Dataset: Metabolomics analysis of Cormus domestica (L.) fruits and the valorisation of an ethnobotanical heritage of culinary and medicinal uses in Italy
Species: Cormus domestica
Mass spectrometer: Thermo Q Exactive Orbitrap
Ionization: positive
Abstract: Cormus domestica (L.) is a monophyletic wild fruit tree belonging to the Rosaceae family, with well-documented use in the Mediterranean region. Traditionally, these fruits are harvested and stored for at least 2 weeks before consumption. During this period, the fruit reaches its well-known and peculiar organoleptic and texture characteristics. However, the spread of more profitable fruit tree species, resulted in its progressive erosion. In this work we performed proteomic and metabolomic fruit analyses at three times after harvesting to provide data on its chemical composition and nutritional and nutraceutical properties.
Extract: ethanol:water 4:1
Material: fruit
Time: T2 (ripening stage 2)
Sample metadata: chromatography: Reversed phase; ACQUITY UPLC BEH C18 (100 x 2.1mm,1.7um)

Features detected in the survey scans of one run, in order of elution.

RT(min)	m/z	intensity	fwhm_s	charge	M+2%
9.02	88.112	3.2e6	116	-	-
9.03	134.996	7.0e6	145	-	-
9.03	318.279	4.1e6	3	1	-
9.03	141.958	2.7e6	2	-	-
9.03	101.008	2.1e6	140	-	-
9.03	259.166	1.3e6	3	-	-
9.03	144.980	1.1e6	78	-	-
9.04	191.179	2.4e6	3	-	-
9.04	135.117	1.3e6	3	-	-
9.04	153.127	1.2e6	3	-	-
9.04	249.182	1.0e7	3	1	-
9.04	76.074	2.4e6	1	-	-
9.04	209.190	1.7e6	3	-	-
9.05	338.261	2.4e6	3	1	29
9.05	223.205	1.5e6	3	-	-
9.05	325.198	1.4e6	3	-	-
9.05	91.052	3.3e6	4	1	-
9.05	76.324	1.3e6	2	-	-
9.06	348.325	4.2e6	3	1	-
9.06	305.296	1.1e7	2	1	-
9.06	320.294	9.8e6	3	1	-
9.06	212.237	5.0e6	3	1	-
9.06	76.074	4.6e6	3	-	-
9.06	134.096	2.0e6	3	-	-
9.06	311.161	1.2e6	7	-	-
9.06	76.199	1.1e6	3	-	-
9.07	282.279	6.8e6	5	1	-
9.07	721.584	1.9e6	3	1	-
9.07	653.598	1.8e6	2	1	-
9.07	643.570	1.1e6	2	-	-
9.07	145.049	7.1e6	2	-	-
9.07	85.028	3.6e6	2	-	-
9.07	288.989	1.3e6	211	-	-
9.08	115.039	1.3e6	32	-	-
9.08	241.177	3.2e6	3	1	-
9.08	183.135	1.2e6	2	-	-
9.09	111.044	2.7e6	85	-	-
9.10	141.958	2.6e6	2	-	-
9.11	471.346	9.2e6	3	1	5
9.11	453.336	2.7e6	3	1	-
9.11	292.224	1.7e6	3	-	-
9.11	605.336	1.4e6	3	1	-
9.11	506.384	1.3e6	3	1	-
9.11	425.341	1.2e6	3	1	-
9.11	579.327	1.4e6	3	-	-
9.12	325.198	2.6e6	3	1	-
9.12	272.258	2.1e6	3	1	-
9.12	267.156	1.4e6	3	-	-
9.12	294.240	1.3e6	2	-	-
9.12	140.068	1.9e6	23	-	-
9.13	302.284	2.5e6	3	1	-
9.14	349.060	1.3e6	2	1	-
9.14	141.958	2.5e6	3	-	-
9.15	173.985	3.9e6	9	-	-
9.15	125.986	3.8e6	33	-	-
9.15	338.260	2.5e6	3	1	33
9.16	257.151	1.8e6	3	1	-
9.16	118.979	5.4e6	100	-	-
9.17	145.049	7.7e6	1	-	-
9.17	331.188	1.6e6	3	1	-
9.17	203.049	1.5e6	4	-	-
9.18	290.284	4.9e6	3	1	-
9.18	141.958	2.5e6	3	-	-
9.18	365.136	1.9e6	3	1	-
9.18	161.096	1.7e6	3	-	-
9.19	127.039	8.3e6	83	-	-
9.19	277.180	7.4e6	3	1	-
9.19	348.326	6.8e6	3	1	-
9.19	271.167	1.6e6	3	-	-
9.19	299.162	9.4e6	2	1	-
9.19	173.985	3.6e6	3	-	-
9.19	203.106	1.2e6	2	-	-
9.20	145.049	7.1e6	1	-	-
9.20	471.347	1.5e6	3	1	-
9.20	489.357	2.5e6	2	1	-
9.21	437.193	7.4e6	3	1	4
9.22	141.958	2.5e6	8	-	-
9.22	361.198	1.4e6	3	1	-
9.23	293.209	2.7e6	4	1	-
9.23	267.156	2.3e6	3	1	-
9.23	118.086	1.3e6	49	-	-
9.23	353.230	1.2e6	4	-	-
9.24	287.198	1.2e6	3	-	-
9.24	301.177	1.6e6	3	1	-
9.25	365.277	6.2e6	3	1	-
9.25	343.295	6.1e6	3	1	-
9.25	249.185	5.5e6	3	1	-
9.25	271.167	2.1e6	3	1	-
9.25	378.321	1.1e6	3	-	-
9.26	323.222	1.1e7	2	1	-
9.26	281.172	1.6e6	4	1	-
9.28	306.279	6.1e6	3	1	-
9.28	309.204	3.0e6	3	1	-
9.28	145.049	8.0e6	8	-	-
9.28	453.336	4.1e6	3	1	-
9.28	506.384	1.2e6	2	1	-
9.29	256.263	2.0e6	3	1	-
9.30	335.219	4.3e6	4	1	-
9.30	173.985	3.6e6	6	-	-
9.30	267.156	1.8e6	3	-	-
9.30	219.174	1.3e6	3	-	-
9.30	393.261	1.2e6	4	1	-
9.30	277.120	1.9e6	3	1	-
9.31	191.085	4.9e6	3	1	6
9.32	265.023	4.2e6	232	-	-
9.32	279.193	1.5e6	10	1	-
9.32	221.151	2.3e6	3	1	-
9.32	225.182	1.7e6	3	-	-
9.34	349.235	1.9e6	5	1	-
9.34	145.049	6.6e6	2	-	-
9.34	343.154	1.4e6	4	1	-
9.34	289.214	1.2e6	4	-	-
9.35	381.261	1.8e6	4	1	-
9.35	203.049	1.7e6	13	-	-
9.36	163.075	4.3e6	4	1	-
9.36	185.057	1.2e6	3	-	-
9.36	318.315	4.1e6	3	1	-
9.36	273.146	3.5e6	3	1	-
9.36	195.102	3.1e6	3	1	-
9.36	379.245	2.8e6	3	1	-
9.36	200.201	2.0e6	3	-	-
9.37	509.324	6.2e6	3	1	-
9.37	141.958	2.3e6	2	-	-
9.37	487.341	1.2e6	4	1	-
9.37	553.350	1.5e6	3	1	-
9.37	531.368	1.2e6	3	1	-
9.39	201.088	3.2e6	3	1	-
9.39	141.958	2.1e6	1	-	-
9.39	305.151	1.3e6	3	-	-
9.39	161.096	3.2e6	5	1	-
9.39	159.117	2.9e6	3	1	-
9.39	255.193	1.6e6	5	-	-
9.39	177.127	1.5e6	3	-	-
9.39	284.222	1.4e6	2	-	-
9.39	312.253	1.1e6	3	-	-
9.40	273.182	1.2e6	3	-	-
9.41	255.243	1.8e6	3	1	-
9.42	251.164	1.3e6	3	-	-
9.45	511.339	8.7e6	3	1	5
9.45	163.039	7.9e6	3	1	-
9.45	579.293	5.4e6	2	1	-
9.45	324.217	3.6e6	2	1	-
9.45	338.232	2.8e6	3	1	-
9.45	453.336	1.8e6	3	1	-
9.45	363.111	1.4e6	2	-	-
9.45	489.357	1.4e6	3	1	-
9.45	789.491	1.3e6	2	1	-
9.45	369.128	1.2e6	3	-	-
9.45	181.049	6.9e6	3	1	-
9.45	205.086	4.3e6	3	1	-
9.45	317.115	3.7e6	2	1	-
9.46	269.247	8.7e6	3	1	-
9.46	145.049	6.8e6	5	-	-
9.46	338.266	4.3e6	3	-	-
9.47	305.211	9.0e6	2	1	-
9.47	348.326	7.9e6	3	1	-
9.47	455.159	2.0e6	3	1	34
9.47	450.204	1.4e6	2	-	-
9.47	433.177	1.1e6	2	-	-
9.47	349.271	4.9e6	3	1	-
9.49	335.125	9.7e6	3	1	-
9.49	313.143	2.9e6	3	1	-
9.49	98.984	1.6e6	3	-	-
9.49	515.551	7.7e6	3	1	7
9.49	318.240	4.3e6	3	1	-
9.49	280.261	4.0e6	3	1	-
9.49	173.985	3.3e6	79	-	-
9.49	524.443	2.0e6	2	1	-
9.49	326.245	1.9e6	3	-	-
9.50	296.258	1.4e6	3	1	-
9.50	271.220	1.2e6	3	-	-
9.50	487.341	1.2e6	3	1	-
9.50	509.324	1.2e6	3	-	-
9.50	295.167	1.5e6	3	1	-
9.52	281.172	8.7e6	3	1	-
9.52	145.049	6.5e6	3	-	-
9.52	259.190	2.8e6	3	1	-
9.52	323.219	1.2e6	4	-	-
9.52	338.266	8.0e6	3	1	-
9.52	102.128	6.8e6	31	-	-
9.52	338.232	4.9e6	2	1	-
9.52	310.235	2.6e6	3	1	-
9.52	369.128	2.1e6	3	1	-
9.52	387.077	1.5e6	2	-	-
9.52	288.253	1.5e6	3	-	-
9.52	481.204	1.2e6	3	1	-
9.53	317.115	6.7e6	3	1	7
9.53	324.216	6.2e6	3	1	-
9.53	363.111	2.7e6	3	1	-
9.53	121.028	1.4e6	3	-	-
9.54	310.201	1.6e6	3	-	-
9.54	265.177	1.2e6	3	-	-
9.54	251.200	6.7e6	3	1	-
9.54	377.266	2.6e6	4	1	-
9.55	191.179	1.4e6	3	-	-
9.55	347.255	1.4e6	3	-	-
9.57	493.328	3.3e6	3	1	-
9.58	471.346	1.2e6	3	1	-
9.58	293.245	1.2e6	5	-	-
9.59	141.958	1.9e6	1	-	-
